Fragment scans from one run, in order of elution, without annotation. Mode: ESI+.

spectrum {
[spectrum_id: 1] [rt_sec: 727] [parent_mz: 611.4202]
m/z | Intensität
117.090 | 10
170.022 | 4
179.023 | 5
184.885 | 8
187.002 | 5
213.109 | 5
214.153 | 11
280.991 | 4
311.883 | 4
356.244 | 6
389.245 | 5
441.291 | 4
488.465 | 3
551.042 | 5
555.181 | 7
601.444 | 5
608.362 | 5
609.156 | 5
609.326 | 3
609.447 | 4
609.493 | 5
611.422 | 100
}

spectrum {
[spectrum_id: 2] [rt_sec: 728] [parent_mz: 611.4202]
m/z | Intensität
115.121 | 4
133.977 | 3
185.135 | 6
214.154 | 5
232.071 | 4
232.187 | 8
233.175 | 6
243.168 | 4
265.172 | 4
272.188 | 7
355.209 | 4
369.254 | 4
388.273 | 3
414.313 | 3
441.296 | 7
487.321 | 5
514.871 | 4
600.438 | 7
600.948 | 4
609.462 | 6
609.559 | 6
611.425 | 100
}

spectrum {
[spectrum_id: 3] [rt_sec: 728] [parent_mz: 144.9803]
m/z | Intensität
103.959 | 6
121.964 | 100
122.972 | 4
123.963 | 13
131.959 | 25
144.980 | 46
}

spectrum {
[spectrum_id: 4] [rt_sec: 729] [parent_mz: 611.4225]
m/z | Intensität
81.031 | 2
115.109 | 8
173.157 | 3
185.133 | 4
214.153 | 4
235.968 | 2
243.176 | 3
272.202 | 5
272.699 | 2
316.082 | 2
389.247 | 1
478.202 | 1
483.258 | 2
498.967 | 2
510.553 | 2
520.232 | 2
553.177 | 2
608.187 | 2
608.946 | 2
609.439 | 2
609.615 | 1
611.424 | 100
}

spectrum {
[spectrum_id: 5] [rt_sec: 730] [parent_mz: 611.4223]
m/z | Intensität
101.089 | 2
115.110 | 3
118.097 | 2
171.115 | 1
173.148 | 3
175.131 | 1
185.131 | 2
214.162 | 2
231.195 | 2
243.175 | 2
272.197 | 1
272.696 | 1
273.188 | 1
275.880 | 2
301.216 | 3
397.883 | 1
555.015 | 1
600.451 | 2
600.927 | 2
608.440 | 1
609.441 | 1
611.422 | 100
}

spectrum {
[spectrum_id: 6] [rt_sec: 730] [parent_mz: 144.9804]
m/z | Intensität
121.964 | 100
123.963 | 10
131.956 | 14
133.957 | 4
144.978 | 22
}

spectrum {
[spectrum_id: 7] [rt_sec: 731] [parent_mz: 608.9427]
m/z | Intensität
115.108 | 53
148.054 | 72
173.163 | 88
243.137 | 56
243.256 | 72
245.098 | 38
261.050 | 94
278.970 | 72
283.930 | 38
284.811 | 50
289.237 | 59
301.216 | 56
376.883 | 53
431.293 | 44
503.311 | 44
533.251 | 56
561.300 | 47
561.363 | 53
601.424 | 41
604.119 | 100
605.437 | 56
607.365 | 44
}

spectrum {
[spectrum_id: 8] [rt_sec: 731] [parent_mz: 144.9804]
m/z | Intensität
121.964 | 100
123.968 | 8
131.960 | 21
133.955 | 6
144.981 | 31
}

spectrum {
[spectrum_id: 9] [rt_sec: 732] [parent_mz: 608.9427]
m/z | Intensität
81.022 | 44
152.103 | 48
211.134 | 52
214.153 | 42
243.175 | 100
341.207 | 48
354.912 | 40
371.789 | 42
386.065 | 33
403.098 | 40
408.809 | 29
418.381 | 37
506.343 | 37
532.240 | 31
549.723 | 35
552.248 | 35
561.393 | 33
570.478 | 50
584.878 | 42
589.493 | 35
606.373 | 63
607.311 | 31
}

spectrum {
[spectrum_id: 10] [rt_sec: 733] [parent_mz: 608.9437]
m/z | Intensität
117.089 | 31
173.155 | 100
177.001 | 62
185.134 | 49
231.191 | 41
237.100 | 72
295.897 | 46
303.126 | 46
331.198 | 62
442.718 | 41
445.319 | 64
446.196 | 59
487.333 | 100
501.340 | 38
525.809 | 85
543.390 | 36
561.406 | 46
596.460 | 44
600.433 | 54
606.498 | 38
607.182 | 79
608.944 | 49
}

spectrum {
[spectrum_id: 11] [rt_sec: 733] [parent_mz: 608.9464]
m/z | Intensität
81.029 | 64
115.109 | 100
117.093 | 97
157.118 | 92
173.983 | 44
175.068 | 46
185.134 | 67
185.882 | 59
190.907 | 62
215.999 | 51
251.152 | 56
349.250 | 31
370.268 | 56
409.722 | 41
415.789 | 69
418.089 | 49
460.954 | 28
507.277 | 64
605.411 | 92
606.563 | 41
608.952 | 41
}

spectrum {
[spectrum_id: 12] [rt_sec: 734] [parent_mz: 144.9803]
m/z | Intensität
121.964 | 100
123.963 | 11
131.960 | 13
144.980 | 39
}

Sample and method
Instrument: maXis 4G
Study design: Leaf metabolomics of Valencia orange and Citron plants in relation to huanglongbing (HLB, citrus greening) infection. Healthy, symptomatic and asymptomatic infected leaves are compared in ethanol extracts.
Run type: blank
Dataset: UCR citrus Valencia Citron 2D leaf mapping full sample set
